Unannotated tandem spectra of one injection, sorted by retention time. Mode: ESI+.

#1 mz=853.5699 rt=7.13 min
133.086 94
147.100 62
703.422 57
778.916 53
808.003 79
850.046 55
850.629 77
851.567 100
851.603 94
851.622 84

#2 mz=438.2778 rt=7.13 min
103.078 56
151.096 47
155.099 65
159.119 100
191.214 69
201.167 58
205.195 65
219.180 62
375.144 56
379.189 55

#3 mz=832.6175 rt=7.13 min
89.063 55
175.105 59
229.218 65
345.285 64
354.293 58
635.379 66
635.406 92
829.503 64
829.746 61
830.617 100

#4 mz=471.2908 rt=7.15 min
117.090 12
133.087 9
151.144 6
179.007 6
195.125 25
293.066 7
340.224 12
347.008 8
391.343 100
392.344 9

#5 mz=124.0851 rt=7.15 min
113.964 11
116.970 10
124.087 100

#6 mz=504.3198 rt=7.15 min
89.059 60
89.073 46
117.093 39
133.086 100
148.104 39
231.940 43
235.163 38
281.206 37
362.194 35
395.240 37

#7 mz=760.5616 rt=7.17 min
87.081 52
133.088 83
177.112 65
223.152 60
329.225 52
397.201 50
503.303 56
547.322 100
548.338 73
758.578 50

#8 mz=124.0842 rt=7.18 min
98.961 12
113.964 12
115.964 9
124.086 100

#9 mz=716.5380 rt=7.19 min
128.109 32
133.086 85
134.096 34
177.115 100
221.143 33
359.209 40
463.293 36
503.306 93
506.311 40
670.980 36

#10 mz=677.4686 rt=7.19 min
89.062 65
132.112 48
141.090 55
310.313 51
333.291 52
356.141 51
673.886 52
674.445 100
675.409 70
675.448 69

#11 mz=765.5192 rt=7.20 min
109.075 8
185.150 6
331.159 6
401.268 8
474.760 7
549.341 7
559.298 15
599.409 6
763.541 6
765.530 100

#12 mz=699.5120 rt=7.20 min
133.086 71
147.087 19
278.853 19
459.279 21
501.208 21
503.303 100
504.311 38
622.646 18
696.423 23
697.149 16

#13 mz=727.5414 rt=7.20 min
133.093 39
199.112 48
206.147 37
215.193 39
229.217 100
273.239 52
294.211 46
351.251 52
723.455 52
725.469 54

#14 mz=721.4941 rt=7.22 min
160.112 30
225.885 41
228.093 48
292.228 33
390.003 31
433.254 54
718.489 33
718.951 34
719.423 31
719.485 100

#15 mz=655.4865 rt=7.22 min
107.085 15
133.085 34
177.118 16
288.853 16
353.266 15
412.307 11
459.282 100
460.284 31
627.413 12
636.511 11

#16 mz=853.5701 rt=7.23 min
344.014 93
466.242 100
466.766 70
493.736 83
499.927 77
525.362 72
582.223 90
664.948 76
793.550 87
851.567 95

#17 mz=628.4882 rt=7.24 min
133.084 9
173.126 5
177.111 6
415.250 10
501.376 30
502.380 11
545.399 23
546.408 14
547.414 11
628.498 100

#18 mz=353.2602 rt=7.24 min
98.986 9
101.043 10
133.097 10
295.212 13
295.280 12
313.291 12
328.169 11
331.306 32
332.305 9
353.264 100

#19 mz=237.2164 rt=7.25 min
93.067 96
95.086 100
97.064 58
111.079 65
123.094 57
135.117 97
137.132 59
138.142 75
168.999 58
219.215 65

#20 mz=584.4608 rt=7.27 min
133.085 78
189.156 22
327.201 28
343.246 19
371.226 100
372.231 19
373.237 22
501.373 66
502.380 39
567.451 31

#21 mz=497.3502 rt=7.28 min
103.072 13
125.140 12
133.085 22
283.175 100
395.293 18
436.353 13
439.205 14
479.384 16
494.568 85
495.568 54

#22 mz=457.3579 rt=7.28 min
133.100 8
195.135 10
203.176 17
207.173 9
223.171 9
235.168 9
421.350 9
439.356 60
440.357 14
457.360 100

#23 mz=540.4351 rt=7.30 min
132.111 18
133.085 18
135.117 17
156.992 17
177.115 45
327.200 100
328.198 22
497.357 22
537.623 27
538.628 18

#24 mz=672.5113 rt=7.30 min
133.087 100
177.110 58
221.151 22
400.233 18
589.421 26
590.434 25
655.501 32
657.507 19
669.964 29
670.082 20

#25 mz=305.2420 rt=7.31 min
95.084 4
121.100 6
125.133 4
137.130 4
149.134 7
181.120 7
259.243 79
260.244 19
287.235 12
305.246 100

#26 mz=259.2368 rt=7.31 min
95.086 61
107.083 41
109.100 69
135.119 100
150.136 35
163.150 79
177.165 71
189.164 54
203.181 43
217.190 42

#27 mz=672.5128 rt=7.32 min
133.087 23
135.102 21
175.135 26
182.985 20
228.118 23
243.193 25
273.251 26
289.188 21
589.423 100
590.428 22

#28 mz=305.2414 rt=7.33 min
95.084 6
135.116 10
149.129 8
161.128 5
177.159 7
259.241 100
260.246 27
270.229 6
287.242 15
288.239 6

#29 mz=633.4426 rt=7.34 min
126.052 11
247.201 11
265.161 17
327.231 100
328.229 13
350.275 13
433.364 14
497.379 12
599.524 15
631.878 14

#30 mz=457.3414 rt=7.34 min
103.072 82
116.077 88
125.079 69
171.127 72
250.187 100
281.186 70
312.090 76
349.202 100
397.128 78
421.345 78

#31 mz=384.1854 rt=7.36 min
80.944 68
123.118 100
183.007 88
272.059 53
272.073 51
336.894 78
346.044 73
365.244 54
382.216 71
382.310 68

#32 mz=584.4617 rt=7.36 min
177.109 21
199.167 21
240.194 19
259.238 93
263.237 25
264.245 26
305.252 51
306.248 24
567.442 70
584.466 100

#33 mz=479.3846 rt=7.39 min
89.060 25
133.086 88
177.111 100
178.113 23
239.149 23
259.240 37
283.175 57
418.202 29
436.178 28
443.221 30

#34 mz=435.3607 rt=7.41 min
89.060 19
95.083 7
111.120 7
133.087 25
177.114 7
239.149 21
240.141 9
329.307 18
391.334 14
435.367 100

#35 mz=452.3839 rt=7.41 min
89.058 7
133.086 9
161.119 5
177.112 9
195.122 4
239.164 5
379.264 5
391.356 5
435.369 100
436.370 25

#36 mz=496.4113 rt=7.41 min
131.109 9
228.122 8
294.705 9
412.296 9
415.223 9
476.412 10
479.390 47
480.385 13
494.563 100
496.416 19

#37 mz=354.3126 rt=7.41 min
97.103 9
120.046 11
129.069 13
141.164 11
228.116 9
285.271 11
294.262 9
314.299 11
331.302 100
332.308 16

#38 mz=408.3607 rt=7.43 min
99.118 8
133.089 7
134.090 10
145.102 7
177.109 20
195.124 9
347.316 14
363.364 6
391.343 100
392.348 13

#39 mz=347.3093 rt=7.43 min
89.058 10
135.113 6
151.097 49
177.165 7
189.163 7
259.242 44
285.280 5
305.247 100
306.253 18
347.314 23

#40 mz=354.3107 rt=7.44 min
97.044 15
97.100 13
267.004 17
277.259 20
314.298 16
330.750 13
331.303 100
332.300 17
333.312 12
352.312 13

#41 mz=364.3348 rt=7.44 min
107.068 9
113.132 6
114.133 8
133.084 16
151.095 75
177.169 10
259.237 15
324.360 8
347.319 100
348.321 18

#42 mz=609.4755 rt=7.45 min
125.133 3
135.117 8
149.134 3
177.164 6
189.162 2
259.242 100
260.245 19
287.236 5
305.248 44
306.249 10

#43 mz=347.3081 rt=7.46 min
125.131 7
177.163 5
178.166 7
259.036 5
259.241 63
260.238 5
287.238 10
305.247 100
306.249 29
345.215 6

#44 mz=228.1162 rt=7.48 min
112.103 100
117.934 88

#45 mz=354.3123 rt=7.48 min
95.024 11
99.061 17
117.075 11
140.090 11
269.177 10
313.290 32
314.294 13
331.300 100
332.302 16
336.310 13

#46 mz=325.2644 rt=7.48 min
215.885 17
266.212 13
282.316 11
282.884 10
285.177 13
285.288 17
296.188 8
303.269 35
323.213 12
325.269 100

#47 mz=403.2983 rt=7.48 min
148.990 20
171.141 100
172.141 25
193.971 27
199.142 19
222.115 29
239.076 23
323.956 18
327.797 18
368.024 17

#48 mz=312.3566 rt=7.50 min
83.088 15
157.137 11
253.224 16
257.231 20
269.250 14
270.315 13
271.227 100
272.196 12
289.119 14
297.332 10

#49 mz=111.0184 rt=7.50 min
89.000 74
97.118 21
99.016 100

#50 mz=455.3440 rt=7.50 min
137.123 89
153.879 71
161.146 66
205.156 65
247.171 100
253.258 83
302.678 83
337.202 73
392.351 74
453.312 92

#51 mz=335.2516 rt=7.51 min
139.039 7
149.024 9
254.863 3
308.894 4
333.274 4
335.255 100

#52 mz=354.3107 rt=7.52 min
97.044 10
121.069 10
129.077 5
228.115 8
295.284 7
313.294 29
314.326 5
331.302 100
332.305 34
339.211 6

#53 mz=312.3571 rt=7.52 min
80.948 17
107.088 19
137.133 17
217.190 16
225.222 20
228.120 11
253.216 21
268.043 13
269.238 10
271.226 100

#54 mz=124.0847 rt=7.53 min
124.037 21
124.088 100

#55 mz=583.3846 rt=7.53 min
103.074 24
133.086 18
134.086 15
191.156 12
229.210 12
235.159 10
243.172 12
325.991 11
573.422 11
583.391 100

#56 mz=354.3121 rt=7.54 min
100.064 17
113.070 16
248.216 18
313.289 25
331.303 100
332.303 58
333.317 39
336.299 17
349.270 18
349.309 39

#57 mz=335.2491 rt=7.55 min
98.106 13
162.902 13
251.872 15
277.141 6
292.960 8
296.199 10
303.917 11
333.339 12
335.253 100

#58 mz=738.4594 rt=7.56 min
89.059 17
166.086 19
284.174 17
289.164 28
391.197 19
419.210 23
583.385 18
656.376 17
735.520 100
736.525 96

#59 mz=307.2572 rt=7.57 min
97.062 50
121.103 66
151.144 100
233.229 74
237.184 69
261.260 64
265.223 91
272.246 72
289.261 50
304.230 57

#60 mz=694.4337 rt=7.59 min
133.088 15
144.074 7
177.114 10
210.114 6
358.341 9
549.316 7
683.448 10
691.495 100
691.974 34
692.485 84

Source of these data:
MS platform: maXis
Preparation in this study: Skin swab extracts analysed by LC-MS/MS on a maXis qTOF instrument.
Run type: pooled QC
Project: skin swabs
